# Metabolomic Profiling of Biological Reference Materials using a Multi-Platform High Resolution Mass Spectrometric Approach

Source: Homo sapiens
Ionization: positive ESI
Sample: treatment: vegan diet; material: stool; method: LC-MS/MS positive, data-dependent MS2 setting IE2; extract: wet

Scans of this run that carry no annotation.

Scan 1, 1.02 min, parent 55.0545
strong (>30%): 53.0389 55.0545
medium (5-30%): 53.0025

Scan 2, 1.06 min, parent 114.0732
strong (>30%): 72.9370 90.9475
medium (5-30%): 91.0572 108.9581

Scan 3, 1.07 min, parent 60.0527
strong (>30%): 60.0446 60.0527 60.0809
weak (<5%): 58.9026

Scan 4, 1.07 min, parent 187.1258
strong (>30%): 88.0214 144.9612 187.1261
medium (5-30%): 83.0853 105.9346 116.9659 123.9451 146.9605 163.9402 169.8025 181.9509
weak (<5%): 51.9429 57.0593 85.0084

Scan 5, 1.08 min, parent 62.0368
strong (>30%): 62.0368
medium (5-30%): 50.3006 59.5212

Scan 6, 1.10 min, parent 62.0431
strong (>30%): 62.0432
medium (5-30%): 52.2943 59.5212
weak (<5%): 55.4084

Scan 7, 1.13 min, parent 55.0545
strong (>30%): 53.0389 55.0545
medium (5-30%): 53.0025
weak (<5%): 53.0137

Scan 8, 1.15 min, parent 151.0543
strong (>30%): 97.0075 151.0530
medium (5-30%): 78.9970 133.0074
weak (<5%): 132.9696

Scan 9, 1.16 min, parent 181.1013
strong (>30%): 100.0058 115.9701 119.0858 124.0507 134.0112 138.9859 139.0295 142.0610 174.9847 175.9848

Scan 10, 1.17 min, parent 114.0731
strong (>30%): 72.9371 90.9476
medium (5-30%): 91.0573 108.9581

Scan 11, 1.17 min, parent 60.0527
strong (>30%): 60.0446 60.0527 60.0810
weak (<5%): 59.9611

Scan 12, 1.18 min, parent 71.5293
strong (>30%): 59.5213 68.5264
medium (5-30%): 55.0545 57.0575 58.9980 60.0216 60.5201 69.0268 69.5252 71.5297

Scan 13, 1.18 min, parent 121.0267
strong (>30%): 84.9596 97.0075 121.0272
medium (5-30%): 56.9651 78.9970 93.0698 102.9702 103.0248

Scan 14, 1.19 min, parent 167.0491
strong (>30%): 149.0136 149.0237 149.0443

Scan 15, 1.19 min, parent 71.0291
strong (>30%): 59.5213 68.5264 71.0291
medium (5-30%): 50.5160 58.9980 60.0217 69.0268

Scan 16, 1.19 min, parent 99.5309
strong (>30%): 58.9980 77.0082 82.0137
medium (5-30%): 95.0188

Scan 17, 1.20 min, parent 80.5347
strong (>30%): 71.0291
medium (5-30%): 53.0025 53.0389 58.9980 60.0216 60.9579 69.0270 72.0278 77.0083
weak (<5%): 60.9956

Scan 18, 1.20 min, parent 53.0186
strong (>30%): 50.0155 51.0233

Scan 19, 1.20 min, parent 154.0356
strong (>30%): 131.0190 149.0295 154.0347
medium (5-30%): 100.0243 102.0218 107.0008 109.9586 113.0081 130.0166 136.0748
weak (<5%): 135.9994

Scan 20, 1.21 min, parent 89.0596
strong (>30%): 60.9578 70.9797
medium (5-30%): 68.9521 71.0290 72.0807 75.9447
weak (<5%): 56.9649 80.0342

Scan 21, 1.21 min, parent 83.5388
strong (>30%): 60.9955 72.0278 81.0331
medium (5-30%): 58.9980 59.9988 60.0216 69.0267 71.0291 78.0090 79.0058 80.0342

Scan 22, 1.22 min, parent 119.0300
strong (>30%): 101.0250
medium (5-30%): 59.9987 78.0090 83.0142
weak (<5%): 59.9304 77.0082 91.0540

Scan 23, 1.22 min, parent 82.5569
strong (>30%): 71.0291 80.0343
medium (5-30%): 58.9980 59.9988 60.0217 69.0269 77.0082
weak (<5%): 78.0092

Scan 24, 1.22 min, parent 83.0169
strong (>30%): 71.0291 80.0343
medium (5-30%): 58.9980 59.9988 60.0217 69.0268 72.0279 78.0093 81.0329
weak (<5%): 77.0085

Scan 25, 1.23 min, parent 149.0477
strong (>30%): 107.0007 121.0275 125.0112 139.0380
medium (5-30%): 70.9797 84.9595 88.9901 103.0167 131.0114 131.0196 149.0473
weak (<5%): 97.0073 103.0246 131.0548

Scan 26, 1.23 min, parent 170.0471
strong (>30%): 86.9926 105.0032 128.0190
medium (5-30%): 68.9820 100.0242 119.0298 123.0138 129.0201 137.0408 146.0296 147.0239 147.0498 165.0350 165.0602

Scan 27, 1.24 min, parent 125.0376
strong (>30%): 97.0075 102.0218 107.0007 120.0322
medium (5-30%): 60.9955 78.9969 79.0057 84.0111 88.9524 88.9901
weak (<5%): 70.9797 84.9596 105.0031

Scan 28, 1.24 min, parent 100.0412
strong (>30%): 58.9980 77.0082 82.0136
medium (5-30%): 95.0188

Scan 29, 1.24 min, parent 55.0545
strong (>30%): 53.0389 55.0545
medium (5-30%): 53.0025
weak (<5%): 51.0232

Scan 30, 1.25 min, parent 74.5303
strong (>30%): 56.9650 60.5200
medium (5-30%): 58.0653 59.5213 60.0216 69.0268 69.5252 71.5295 72.0278
weak (<5%): 56.0578 60.9955 68.5264

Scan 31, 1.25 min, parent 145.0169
strong (>30%): 84.9596 105.0031 117.0394 135.0500
medium (5-30%): 59.9406 86.9925 99.0288 99.0438 102.9701 116.9970 122.0191 123.0137 127.0236 135.0077

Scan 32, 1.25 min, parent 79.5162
strong (>30%): 56.9650 71.0291
medium (5-30%): 58.5048 59.5213 67.5099 68.5264 76.5150

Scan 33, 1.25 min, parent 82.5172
strong (>30%): 58.9980 71.0291 80.0343
medium (5-30%): 77.0083
weak (<5%): 60.0217

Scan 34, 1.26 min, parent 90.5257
strong (>30%): 56.9650
medium (5-30%): 60.9578 62.9558 71.9519 72.0808 72.9371 72.9836 73.0466 73.0841 76.0078 80.0344 82.0138 88.0230

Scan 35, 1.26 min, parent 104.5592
strong (>30%): 68.9821 86.9926

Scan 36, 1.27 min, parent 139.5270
strong (>30%): 84.9595 116.9719 117.0394
medium (5-30%): 56.9650 57.9351 94.0649 97.0072 100.0240 102.9700 111.9682 121.0277 134.9989 135.0500
weak (<5%): 129.9787

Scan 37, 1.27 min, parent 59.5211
strong (>30%): 56.9650 59.5212
medium (5-30%): 53.0025

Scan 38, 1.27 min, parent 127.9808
strong (>30%): 68.9821 82.0136 86.9925 100.0241 105.0031 118.0346
medium (5-30%): 110.0085 123.0136

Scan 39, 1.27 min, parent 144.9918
strong (>30%): 84.9595 105.0031 117.0394 135.0499
medium (5-30%): 86.9924 99.0287 99.0438 102.9700 116.9969 122.0190 123.0136 127.0235 135.0076
weak (<5%): 59.9406

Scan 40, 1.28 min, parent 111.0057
strong (>30%): 69.9828 87.9932 101.0250 106.0039
medium (5-30%): 68.9821 83.0141 86.9926 100.0241 105.0031

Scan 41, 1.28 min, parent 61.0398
strong (>30%): 61.0398
medium (5-30%): 56.9650

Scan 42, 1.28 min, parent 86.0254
strong (>30%): 56.9650
medium (5-30%): 69.0699 71.9518
weak (<5%): 77.0126

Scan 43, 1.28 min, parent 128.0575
strong (>30%): 68.9821 82.0136 86.9926 100.0241 105.0031 118.0347
medium (5-30%): 110.0085 123.0136

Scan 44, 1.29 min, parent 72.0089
strong (>30%): 60.0216 60.5200 69.0268 69.5251
medium (5-30%): 51.5147 58.9980 59.5213 59.9988 60.9955 68.5264

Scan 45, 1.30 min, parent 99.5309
strong (>30%): 58.9979 82.0136
medium (5-30%): 77.0082 95.0187

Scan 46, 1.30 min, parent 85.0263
strong (>30%): 56.9650
medium (5-30%): 71.9518

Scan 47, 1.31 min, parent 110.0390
strong (>30%): 68.9821 86.9925 100.0241 105.0031
medium (5-30%): 82.0136

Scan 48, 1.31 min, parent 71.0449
strong (>30%): 59.5213 68.5264
medium (5-30%): 50.5159 58.9980 60.0215 69.0268

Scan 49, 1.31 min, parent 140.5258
strong (>30%): 100.0241 118.0346
medium (5-30%): 55.9456 82.0136 86.9925 105.0031 112.9665 116.9717 117.9454 123.0135 130.9772 131.0551 135.9560
weak (<5%): 96.9718

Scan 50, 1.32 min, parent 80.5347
strong (>30%): 71.0291 72.0278
medium (5-30%): 58.9980 60.0216 60.9579 60.9955 69.0271 77.0082
weak (<5%): 53.0389 56.9650

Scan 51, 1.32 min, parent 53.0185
strong (>30%): 51.0233

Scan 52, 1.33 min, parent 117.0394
strong (>30%): 56.9650 57.9350 107.0007 117.0395
medium (5-30%): 70.9797 75.9353 88.9901 93.9459 99.0289 111.9564
weak (<5%): 58.9979 97.0077 98.9751 115.0065

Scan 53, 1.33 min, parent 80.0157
strong (>30%): 71.0291
medium (5-30%): 56.9650 58.9980 60.0217 69.0271 77.0081
weak (<5%): 62.0238

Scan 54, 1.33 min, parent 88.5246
strong (>30%): 56.9650 60.9578 69.9828 70.9796
medium (5-30%): 72.0807 75.9446 77.0128
weak (<5%): 86.0178

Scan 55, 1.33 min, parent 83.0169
strong (>30%): 71.0291 80.0343
medium (5-30%): 58.9980 59.9987 60.0217 69.0269 72.0277
weak (<5%): 77.0083

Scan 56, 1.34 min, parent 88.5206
strong (>30%): 56.9650 60.9578 69.9828 70.9797
medium (5-30%): 72.0807 75.9447 77.0128
weak (<5%): 86.0179

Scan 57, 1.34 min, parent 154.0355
strong (>30%): 131.0190 149.0295 154.0348
medium (5-30%): 102.0217 107.0007 109.9584 113.0083 120.0321 130.0166 135.9993 148.0274
weak (<5%): 100.0241 121.0356

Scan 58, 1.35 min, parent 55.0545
strong (>30%): 53.0389 55.0545
medium (5-30%): 53.0025

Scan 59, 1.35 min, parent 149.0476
strong (>30%): 107.0007 121.0275 125.0111 139.0380
medium (5-30%): 84.9595 88.9901 103.0171 131.0199 131.0552 149.0471
weak (<5%): 70.9796 105.0032

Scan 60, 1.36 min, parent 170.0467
strong (>30%): 86.9927 105.0032 128.0192
medium (5-30%): 68.9821 100.0242 110.0085 119.0298 123.0135 129.0203 146.0294 147.0233 147.0500 165.0356 165.0603

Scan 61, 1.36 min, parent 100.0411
strong (>30%): 58.9980 77.0082 82.0136
weak (<5%): 95.0188

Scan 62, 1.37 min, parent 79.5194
strong (>30%): 56.9650 71.0291
medium (5-30%): 59.5213 67.5099 68.5264 76.5151
weak (<5%): 58.5047 58.9980

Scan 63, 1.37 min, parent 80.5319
strong (>30%): 71.0290 72.0279
medium (5-30%): 58.9981 60.0217 60.9578 69.0271 77.0081 78.9968

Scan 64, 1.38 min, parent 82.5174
strong (>30%): 58.9980 71.0291 80.0342
medium (5-30%): 59.9987 60.0217 77.0082

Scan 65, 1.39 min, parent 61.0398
strong (>30%): 61.0398
medium (5-30%): 56.9650

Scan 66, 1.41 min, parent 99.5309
strong (>30%): 58.9980 77.0082 82.0136
medium (5-30%): 95.0188 97.0077

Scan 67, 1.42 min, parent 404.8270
strong (>30%): 122.9243
medium (5-30%): 207.0503 223.0243 236.9043 253.0430 337.0047

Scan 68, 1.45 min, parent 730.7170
strong (>30%): 122.9242 190.9115 206.8855 258.8988 274.8727
medium (5-30%): 290.8460 342.8605 410.8462 426.8217
weak (<5%): 223.0236

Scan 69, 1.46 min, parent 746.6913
strong (>30%): 122.9242 206.8855 274.8726 290.8465
medium (5-30%): 190.9116 223.0243 258.8988 358.8334 426.8202
weak (<5%): 342.8616

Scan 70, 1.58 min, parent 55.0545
strong (>30%): 53.0389 55.0545
medium (5-30%): 53.0025

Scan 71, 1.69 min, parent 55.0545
strong (>30%): 53.0388 55.0545
medium (5-30%): 53.0025
weak (<5%): 51.0232

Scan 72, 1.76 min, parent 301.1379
strong (>30%): 164.9842 301.1393
medium (5-30%): 211.1077 218.9948 283.0923 283.1379
weak (<5%): 70.0651 116.0704 186.0876 239.1007 253.0811 269.9438 282.9573 284.1229

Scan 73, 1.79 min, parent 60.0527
strong (>30%): 60.0527
weak (<5%): 54.0059

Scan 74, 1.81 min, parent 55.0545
strong (>30%): 53.0389 55.0545
medium (5-30%): 53.0025
weak (<5%): 51.0233

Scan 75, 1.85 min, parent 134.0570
strong (>30%): 81.0446 123.0789 124.0826
medium (5-30%): 82.0478 82.0524 112.0214 113.0230 113.0297 114.0172 114.0328 115.0252 134.0567
weak (<5%): 55.0418 122.0711

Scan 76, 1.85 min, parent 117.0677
strong (>30%): 71.0684
medium (5-30%): 70.0651

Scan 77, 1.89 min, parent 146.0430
strong (>30%): 60.0809 87.0439

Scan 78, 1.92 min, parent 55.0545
strong (>30%): 53.0389 55.0545
medium (5-30%): 53.0025

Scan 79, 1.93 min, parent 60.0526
strong (>30%): 60.0527
weak (<5%): 54.0059

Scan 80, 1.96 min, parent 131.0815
strong (>30%): 85.0839
medium (5-30%): 84.0807 85.0395

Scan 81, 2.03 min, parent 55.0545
strong (>30%): 53.0388 55.0545
medium (5-30%): 53.0025

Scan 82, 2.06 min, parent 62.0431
strong (>30%): 62.0431
weak (<5%): 56.0298 59.7259

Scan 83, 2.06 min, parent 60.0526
strong (>30%): 60.0527
weak (<5%): 54.0059

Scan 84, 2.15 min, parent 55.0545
strong (>30%): 53.0389 55.0545
medium (5-30%): 53.0025
weak (<5%): 51.0232

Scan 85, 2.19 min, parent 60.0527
strong (>30%): 60.0527
weak (<5%): 54.0058

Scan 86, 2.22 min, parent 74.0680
strong (>30%): 56.0578
medium (5-30%): 56.0497 57.0337 74.0680

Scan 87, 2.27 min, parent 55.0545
strong (>30%): 53.0389 55.0545
medium (5-30%): 53.0025
weak (<5%): 51.0233

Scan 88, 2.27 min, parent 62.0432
strong (>30%): 62.0432
weak (<5%): 51.3824 52.8931 53.6594

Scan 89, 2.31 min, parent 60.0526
strong (>30%): 60.0527
weak (<5%): 54.0059

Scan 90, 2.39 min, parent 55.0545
strong (>30%): 53.0389 55.0545
medium (5-30%): 53.0025
weak (<5%): 51.0232

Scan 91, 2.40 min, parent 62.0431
strong (>30%): 62.0319 62.0368 62.0432
